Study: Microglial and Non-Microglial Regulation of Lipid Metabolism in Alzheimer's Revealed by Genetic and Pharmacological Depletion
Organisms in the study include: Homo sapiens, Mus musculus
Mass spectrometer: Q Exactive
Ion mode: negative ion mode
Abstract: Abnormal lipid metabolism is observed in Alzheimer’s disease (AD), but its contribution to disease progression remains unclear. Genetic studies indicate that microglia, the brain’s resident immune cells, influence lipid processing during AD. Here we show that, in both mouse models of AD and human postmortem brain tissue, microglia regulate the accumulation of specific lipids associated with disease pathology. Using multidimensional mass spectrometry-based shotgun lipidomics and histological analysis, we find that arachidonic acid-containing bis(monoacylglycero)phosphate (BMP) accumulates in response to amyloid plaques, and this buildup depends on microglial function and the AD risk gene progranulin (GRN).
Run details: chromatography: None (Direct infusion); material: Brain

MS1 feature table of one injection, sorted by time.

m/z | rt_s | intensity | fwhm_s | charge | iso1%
832.541 | 220 | 3.6e4 | 3 | - | -
689.482 | 220 | 3.6e4 | 8 | - | -
780.408 | 220 | 3.5e4 | 8 | - | -
898.505 | 220 | 3.5e4 | 7 | - | -
845.606 | 220 | 3.2e4 | 4 | - | -
531.302 | 220 | 3.2e4 | 4 | - | -
858.654 | 220 | 3.1e4 | 12 | - | -
546.311 | 221 | 4.5e4 | 10 | - | -
910.548 | 221 | 4.1e4 | 18 | - | -
809.588 | 221 | 3.4e4 | 3 | - | -
874.603 | 221 | 3.2e4 | 4 | - | -
576.951 | 221 | 4.1e4 | 9 | - | -
946.577 | 223 | 3.3e4 | 7 | - | -
537.265 | 223 | 2.7e4 | 8 | - | -
776.477 | 223 | 2.6e4 | 5 | - | -
988.839 | 224 | 3.4e4 | 7 | - | -
685.587 | 224 | 3.3e4 | 5 | - | -
676.945 | 224 | 3.3e4 | 8 | - | -
755.941 | 224 | 2.9e4 | 16 | - | -
969.942 | 225 | 4.4e4 | 28 | - | -
544.369 | 225 | 3.4e4 | 8 | - | -
523.228 | 225 | 2.9e4 | 17 | - | -
528.447 | 225 | 2.5e4 | 3 | - | -
628.379 | 226 | 3.3e4 | 8 | - | -
752.555 | 226 | 2.9e4 | 7 | - | -
760.945 | 227 | 4.0e4 | 21 | - | -
821.932 | 227 | 3.6e4 | 17 | - | -
858.923 | 227 | 2.3e4 | 3 | - | -
586.957 | 227 | 4.2e4 | 17 | - | -
524.296 | 227 | 2.8e4 | 4 | - | -
877.669 | 227 | 2.8e4 | 6 | - | -
672.877 | 227 | 2.7e4 | 8 | - | -
627.528 | 227 | 2.6e4 | 17 | - | -
794.946 | 227 | 2.3e4 | 7 | - | -
746.556 | 227 | 2.1e4 | 4 | - | -
836.923 | 228 | 3.4e4 | 19 | - | -
654.556 | 228 | 3.0e4 | 5 | - | -
530.372 | 228 | 2.4e4 | 6 | - | -
689.482 | 228 | 2.4e4 | 7 | - | -
847.502 | 228 | 3.6e4 | 7 | - | -
852.934 | 230 | 3.9e4 | 17 | - | -
652.949 | 231 | 4.1e4 | 17 | - | -
790.416 | 231 | 3.1e4 | 6 | - | -
521.213 | 231 | 2.5e4 | 14 | - | -
686.950 | 231 | 4.4e4 | 10 | - | -
786.927 | 231 | 3.8e4 | 19 | - | -
606.886 | 231 | 3.5e4 | 9 | - | -
858.923 | 231 | 3.4e4 | 9 | - | -
734.530 | 231 | 2.6e4 | 8 | - | -
746.408 | 231 | 2.5e4 | 4 | - | -
870.618 | 231 | 2.3e4 | 5 | - | -
509.213 | 232 | 3.2e4 | 16 | - | -
808.927 | 232 | 2.5e4 | 4 | - | -
946.577 | 232 | 2.3e4 | 3 | - | -
790.593 | 232 | 2.2e4 | 4 | - | -
880.608 | 232 | 3.3e4 | 7 | - | -
721.500 | 232 | 3.0e4 | 9 | - | -
866.499 | 232 | 2.5e4 | 6 | - | -
820.481 | 233 | 3.9e4 | 8 | - | -
785.486 | 233 | 2.4e4 | 3 | - | -
604.513 | 234 | 4.2e4 | 21 | - | -
660.951 | 234 | 2.6e4 | 6 | - | -
643.444 | 234 | 2.3e4 | 5 | - | -
654.556 | 234 | 3.1e4 | 4 | - | -
794.946 | 234 | 2.8e4 | 6 | - | -
830.624 | 234 | 2.4e4 | 6 | - | -
675.938 | 235 | 4.4e4 | 5 | - | -
638.949 | 235 | 4.1e4 | 17 | - | -
918.830 | 235 | 2.9e4 | 11 | - | -
626.948 | 236 | 4.4e4 | 15 | - | -
941.800 | 236 | 4.0e4 | 17 | - | -
818.933 | 236 | 2.4e4 | 3 | - | -
668.960 | 237 | 3.5e4 | 16 | - | -
765.536 | 237 | 3.0e4 | 3 | - | -
772.580 | 237 | 2.1e4 | 4 | - | -
902.949 | 237 | 3.8e4 | 32 | - | -
802.955 | 237 | 2.9e4 | 8 | - | -
583.428 | 237 | 2.5e4 | 8 | - | -
655.948 | 237 | 2.4e4 | 4 | - | -
834.945 | 238 | 4.1e4 | 17 | - | -
988.840 | 238 | 3.9e4 | 6 | - | -
988.924 | 238 | 3.3e4 | 17 | - | -
768.953 | 238 | 4.1e4 | 29 | - | -
786.944 | 238 | 3.8e4 | 17 | - | -
528.447 | 238 | 3.1e4 | 6 | - | -
795.530 | 238 | 3.0e4 | 2 | - | -
628.380 | 238 | 2.3e4 | 3 | - | -
685.587 | 239 | 3.2e4 | 3 | - | -
